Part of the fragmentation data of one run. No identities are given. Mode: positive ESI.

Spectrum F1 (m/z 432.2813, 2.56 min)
m/z	432.2850	416.2615	415.2562	413.2086	375.9668	361.6956	327.1876	298.9933	265.1573	249.1177	207.1018	197.1122	183.1088	177.1366	177.1132	167.0495	161.0719	149.0935	133.0862	117.0882	109.0664	103.0385
Rel. Int.	0.495	0.471	1.000	0.156	0.096	0.102	0.164	0.106	0.122	0.096	0.101	0.110	0.102	0.109	0.286	0.097	0.107	0.096	0.581	0.097	0.125	0.099

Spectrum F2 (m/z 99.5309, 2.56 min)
m/z	97.0069	88.9976	88.0220	79.0201
Rel. Int.	1.000	0.838	0.809	0.985

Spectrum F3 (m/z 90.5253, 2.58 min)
m/z	88.5269	88.1453	88.0206	79.0201
Rel. Int.	0.281	0.157	1.000	0.562

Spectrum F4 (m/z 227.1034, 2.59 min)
m/z	227.1048	222.0195	210.1604	207.0555	206.0914	205.0906	189.0439	187.8820	186.9578	185.0475	184.9879	183.0749	181.0735	180.1397	177.0121	171.0655	169.1576	167.1395	163.1126	161.0625	160.0632	81.0678
Rel. Int.	1.000	0.051	0.031	0.071	0.038	0.187	0.065	0.031	0.047	0.031	0.034	0.101	0.033	0.039	0.031	0.032	0.037	0.032	0.031	0.031	0.036	0.032

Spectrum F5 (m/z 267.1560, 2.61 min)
m/z	267.1562	261.0782	250.1544	249.1113	249.0706	248.1104	248.0696	237.0268	231.0624	226.1038	213.1077	213.0380	203.1484	189.1225	187.0754	172.1161	163.1142	151.0708	149.1153	127.0761	116.9719	113.9608
Rel. Int.	1.000	0.156	0.208	0.435	0.148	0.137	0.182	0.203	0.140	0.153	0.142	0.240	0.161	0.145	0.132	0.172	0.169	0.142	0.145	0.187	0.190	0.145

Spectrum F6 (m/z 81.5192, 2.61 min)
m/z	79.0166	78.9928
Rel. Int.	1.000	0.246

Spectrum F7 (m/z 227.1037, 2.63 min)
m/z	227.1044	215.0791	210.0882	209.1483	207.0846	205.0914	201.0264	196.0862	183.0774	163.9473	161.0668	153.0894	150.0890	139.0546	136.0460	125.0928	125.0627	114.9850	113.0596	112.0525	101.0209	99.0452
Rel. Int.	1.000	0.100	0.096	0.096	0.084	0.164	0.099	0.086	0.123	0.088	0.079	0.081	0.084	0.090	0.079	0.079	0.085	0.077	0.081	0.095	0.111	0.079

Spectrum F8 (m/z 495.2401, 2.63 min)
m/z	495.2406	493.2136	484.2149	481.1833	470.9917	452.1453	450.2599	443.7715	438.2383	437.2386	431.8786	425.0813	421.0900	393.2284	329.1303	291.1194	281.1025	278.0444	267.1653	207.1218	153.0512	137.0600
Rel. Int.	1.000	0.035	0.037	0.036	0.040	0.036	0.040	0.046	0.112	0.112	0.040	0.035	0.039	0.039	0.044	0.040	0.065	0.037	0.035	0.035	0.034	0.067

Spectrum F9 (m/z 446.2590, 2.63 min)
m/z	446.2593	444.2275	430.2387	429.2342	423.6955	371.1738	358.0673	279.0708	265.1407	259.0722	235.1177	205.1235	204.1196	200.1132	177.1061	175.0992	157.9901	147.0643	133.0859	131.0702	103.0363	92.0747
Rel. Int.	0.681	0.174	0.378	1.000	0.174	0.204	0.174	0.180	0.491	0.193	0.271	0.169	0.287	0.172	0.204	0.233	0.185	0.172	0.397	0.174	0.571	0.180

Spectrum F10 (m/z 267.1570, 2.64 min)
m/z	267.1577	265.1522	250.1584	249.1122	244.1046	243.1665	232.1163	231.1108	214.1025	209.1172	187.1134	179.0941	176.0469	156.0773	143.0729	143.0491	129.0522	127.0693	98.9869	98.0328	84.0916	81.0660
Rel. Int.	1.000	0.143	0.207	0.474	0.148	0.167	0.152	0.133	0.143	0.164	0.148	0.143	0.133	0.143	0.143	0.138	0.136	0.160	0.129	0.129	0.167	0.150

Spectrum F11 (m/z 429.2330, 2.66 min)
m/z	429.2307	411.2194	410.1899	405.7141	312.1674	272.0866	264.1549	235.1138	221.1369	216.1471	191.0888	184.0738	177.1115	175.0960	163.0960	154.1266	133.0870	104.1061	103.0378	101.0589	96.0878	89.0593
Rel. Int.	1.000	0.288	0.215	0.238	0.218	0.253	0.206	0.355	0.323	0.253	0.375	0.607	0.331	0.270	0.297	0.265	0.294	0.352	0.890	0.209	0.215	0.291

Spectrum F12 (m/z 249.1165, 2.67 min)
m/z	249.1169	242.1156	237.1156	231.1246	229.1032	227.1002	226.9334	213.1109	207.0244	203.0661	191.1062	190.0471	189.0938	189.0466	183.0803	175.0963	174.0720	157.0884	139.0757	129.0761	111.0792	83.0841
Rel. Int.	1.000	0.064	0.074	0.354	0.075	0.214	0.065	0.127	0.063	0.065	0.090	0.075	0.112	0.128	0.071	0.129	0.118	0.133	0.121	0.088	0.087	0.123

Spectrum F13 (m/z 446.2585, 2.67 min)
m/z	446.2583	430.2340	429.2242	412.2382	382.1274	329.1379	308.1297	272.1884	263.0918	248.0633	242.0722	239.2095	235.1187	217.1153	210.1199	200.1329	191.0872	177.0730	158.1177	127.0783	120.0767	103.0392
Rel. Int.	1.000	0.757	0.541	0.595	0.496	0.532	0.504	0.496	0.559	0.577	0.487	0.567	0.577	0.549	0.532	0.487	0.549	0.514	0.514	0.559	0.567	0.487

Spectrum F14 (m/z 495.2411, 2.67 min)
m/z	495.2425	493.2302	493.1906	438.2396	437.3053	437.2330	393.1179	328.1227	291.1645	283.1449	271.1080	267.1532	264.0935	254.1276	251.1493	249.1253	231.1198	208.0996	195.1064	189.1471	184.0714	123.0808
Rel. Int.	1.000	0.050	0.028	0.058	0.030	0.098	0.025	0.023	0.025	0.033	0.038	0.040	0.024	0.022	0.029	0.034	0.022	0.023	0.022	0.022	0.023	0.023

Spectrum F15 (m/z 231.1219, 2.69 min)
m/z	231.1216	227.1283	214.1287	213.1109	197.0591	195.1055	195.0276	190.0514	177.1086	175.0958	172.1265	164.0713	162.0585	157.0859	155.0694	143.1086	142.0606	139.0744	129.1077	129.0535	97.0637	89.0595
Rel. Int.	1.000	0.168	0.165	0.580	0.168	0.176	0.168	0.203	0.181	0.344	0.157	0.225	0.181	0.514	0.181	0.165	0.190	0.283	0.181	0.187	0.289	0.184

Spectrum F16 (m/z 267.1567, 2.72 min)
m/z	267.1564	250.1134	249.1741	249.1117	232.1042	232.0738	231.1423	231.1203	205.0789	191.1441	190.0679	188.0811	187.0716	181.1266	181.0811	175.0949	171.0793	159.0801	158.0827	157.0900	121.0973	82.0689
Rel. Int.	1.000	0.128	0.082	0.527	0.081	0.076	0.077	0.215	0.076	0.076	0.074	0.074	0.123	0.094	0.085	0.087	0.084	0.111	0.080	0.128	0.081	0.082

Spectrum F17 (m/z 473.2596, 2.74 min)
m/z	473.2579	465.6597	445.1939	415.2418	357.1602	339.2080	297.1514	279.1450	271.1052	267.1560	257.1362	244.0486	237.1125	235.1147	227.1394	178.1248	178.1085	177.1127	133.0864	103.0371	89.0616	88.0463
Rel. Int.	1.000	0.219	0.222	0.210	0.222	0.264	0.273	0.273	0.249	0.316	0.356	0.210	0.228	0.277	0.280	0.307	0.292	0.337	0.611	0.499	0.368	0.204

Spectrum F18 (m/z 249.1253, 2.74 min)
m/z	237.0788	232.1320	232.0708	231.1242	231.0550	229.1062	228.0831	222.0877	220.1020	219.1022	213.1133	195.0332	189.1088	180.0488	175.0986	175.0738	171.0756	161.1401	157.0853	145.0795	143.0818	136.1017
Rel. Int.	0.238	0.227	0.238	1.000	0.341	0.220	0.224	0.212	0.212	0.290	0.780	0.279	0.212	0.231	0.425	0.212	0.212	0.212	0.751	0.253	0.227	0.212

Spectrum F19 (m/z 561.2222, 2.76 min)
m/z	405.1510	389.1403	388.1378	387.1338	249.0641	232.0575	231.0535	214.0462	213.0423	196.0318	195.0330
Rel. Int.	0.028	0.043	0.179	1.000	0.131	0.022	0.267	0.035	0.281	0.021	0.119

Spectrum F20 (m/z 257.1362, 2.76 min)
m/z	257.1360	251.0913	243.0612	238.1108	237.2231	237.1005	231.0596	224.1391	208.1056	205.0905	199.0590	198.0775	197.0790	196.0854	193.1203	181.0625	177.0837	164.1071	160.0532	152.0583	124.0233	121.0427
Rel. Int.	1.000	0.089	0.085	0.099	0.093	0.089	0.115	0.109	0.079	0.089	0.101	0.129	0.262	0.087	0.099	0.081	0.092	0.109	0.126	0.093	0.102	0.087

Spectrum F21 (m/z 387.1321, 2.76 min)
m/z	387.1350	385.1424	333.1750	296.0481	290.1062	249.1053	249.0615	232.0621	231.0540	227.1090	221.0865	218.1431	214.0794	213.0429	211.1289	211.0932	205.0620	202.1428	197.0816	195.0319	155.0680	108.0793
Rel. Int.	1.000	0.122	0.099	0.112	0.098	0.099	0.292	0.111	0.786	0.118	0.105	0.102	0.099	0.680	0.156	0.167	0.111	0.099	0.150	0.393	0.099	0.098

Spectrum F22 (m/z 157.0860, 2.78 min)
m/z	157.0878	143.0064	142.0394	140.9787	140.0796	139.9998	139.0769	139.0078	137.0507	135.9486	129.0888	125.0094	116.0375	111.0805	106.9920	100.9730	91.0521	87.0788	84.0900	83.1031	83.0861	79.0575
Rel. Int.	1.000	0.146	0.167	0.170	0.126	0.154	0.262	0.152	0.141	0.139	0.139	0.149	0.159	0.931	0.146	0.157	0.129	0.170	0.146	0.159	0.920	0.165

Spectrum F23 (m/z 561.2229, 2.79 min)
m/z	547.3281	473.6651	413.1278	389.1432	388.1325	387.1323	279.1408	271.1308	267.1220	253.0630	249.0642	231.0928	231.0551	224.9920	213.0428	202.1343	195.0313	183.1493	139.9904	133.0885	89.0582	87.0390
Rel. Int.	0.077	0.081	0.077	0.105	0.103	1.000	0.090	0.141	0.072	0.072	0.186	0.072	0.156	0.078	0.317	0.074	0.158	0.086	0.072	0.105	0.078	0.077

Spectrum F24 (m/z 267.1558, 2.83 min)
m/z	267.1564	250.1176	249.1439	249.1100	246.1500	243.0983	241.7906	237.1464	236.0810	232.0709	220.0992	215.1025	208.0796	204.0770	189.0952	189.0514	177.0386	159.0802	141.0874	129.1033	99.0463	84.9552
Rel. Int.	1.000	0.086	0.102	0.294	0.115	0.185	0.113	0.092	0.087	0.092	0.097	0.093	0.096	0.087	0.084	0.081	0.097	0.110	0.081	0.080	0.084	0.094

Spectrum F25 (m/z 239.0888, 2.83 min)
m/z	239.0893	235.8731	225.0606	223.0676	220.0873	214.0647	210.0969	197.1234	197.0815	192.0993	179.0728	163.1091	152.0803	125.0989	125.0560	120.0819	111.0457	108.0462	105.0321	99.0503	96.0937	85.1002
Rel. Int.	1.000	0.108	0.114	0.127	0.106	0.116	0.127	0.114	0.108	0.235	0.120	0.104	0.108	0.102	0.122	0.133	0.120	0.114	0.102	0.143	0.110	0.114

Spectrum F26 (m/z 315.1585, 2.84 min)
m/z	307.6855	305.0945	284.0801	279.1383	277.0985	276.0668	263.0726	249.0580	239.1662	233.0198	215.0267	211.0716	196.0797	183.1163	177.0280	151.0317	144.0742	138.0707	134.0962	120.0804	109.1038	89.0599
Rel. Int.	0.575	0.975	0.542	0.742	0.650	0.700	0.575	0.575	0.558	0.608	0.566	0.758	0.566	0.542	0.550	0.641	0.641	0.533	0.733	1.000	0.600	0.608

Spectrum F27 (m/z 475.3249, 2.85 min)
m/z	475.3262	424.9626	398.1932	390.2508	380.1423	363.1355	336.1604	326.1396	322.1159	297.1757	296.1748	293.1479	291.1199	273.1252	265.1329	257.0678	234.1525	227.0595	219.0730	218.0608	204.0572	185.0828
Rel. Int.	1.000	0.096	0.094	0.096	0.116	0.130	0.108	0.108	0.094	0.099	0.090	0.209	0.144	0.104	0.090	0.090	0.102	0.097	0.088	0.100	0.094	0.107

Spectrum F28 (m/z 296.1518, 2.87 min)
m/z	296.1525	294.1406	289.1309	277.1397	267.0908	260.1031	253.9314	237.0823	235.1373	218.1315	214.1232	205.1031	168.1498	164.0868	158.9323	133.0860	133.0635	95.0839	95.0645	93.0763	89.0588	87.0594
Rel. Int.	1.000	0.098	0.077	0.076	0.071	0.077	0.081	0.072	0.070	0.089	0.072	0.100	0.071	0.095	0.085	0.115	0.075	0.082	0.078	0.082	0.110	0.077

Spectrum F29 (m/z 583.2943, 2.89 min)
m/z	583.2948	581.3231	529.1438	526.2899	525.2861	505.8878	502.1124	454.2257	439.6601	393.2049	358.0901	353.1848	323.1503	322.1443	321.1378	309.1473	293.1308	286.1906	283.1564	276.1032	267.1537	165.0977
Rel. Int.	1.000	0.016	0.011	0.028	0.150	0.009	0.009	0.009	0.009	0.013	0.010	0.009	0.011	0.011	0.010	0.013	0.009	0.009	0.011	0.009	0.012	0.009

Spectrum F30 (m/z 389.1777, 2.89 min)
m/z	389.1779	387.2391	387.1734	373.1565	363.1544	346.1247	340.1530	332.6555	328.6602	317.1452	261.1262	255.1249	249.1052	231.1214	221.0894	209.1087	189.0897	185.0818	181.0525	171.9856	149.0219	138.0567
Rel. Int.	1.000	0.078	0.058	0.104	0.062	0.055	0.056	0.058	0.066	0.057	0.076	0.059	0.058	0.066	0.060	0.059	0.057	0.059	0.086	0.058	0.087	0.061

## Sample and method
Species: Homo sapiens
Instrument: maXis
Run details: material: hand skin swab; time: 4 months after first collection (Time2); extract: ethanol-water (1:1); method: maXis Impact, ESI positive
Project: Trace detection 10 volunteers 4 months later Time2
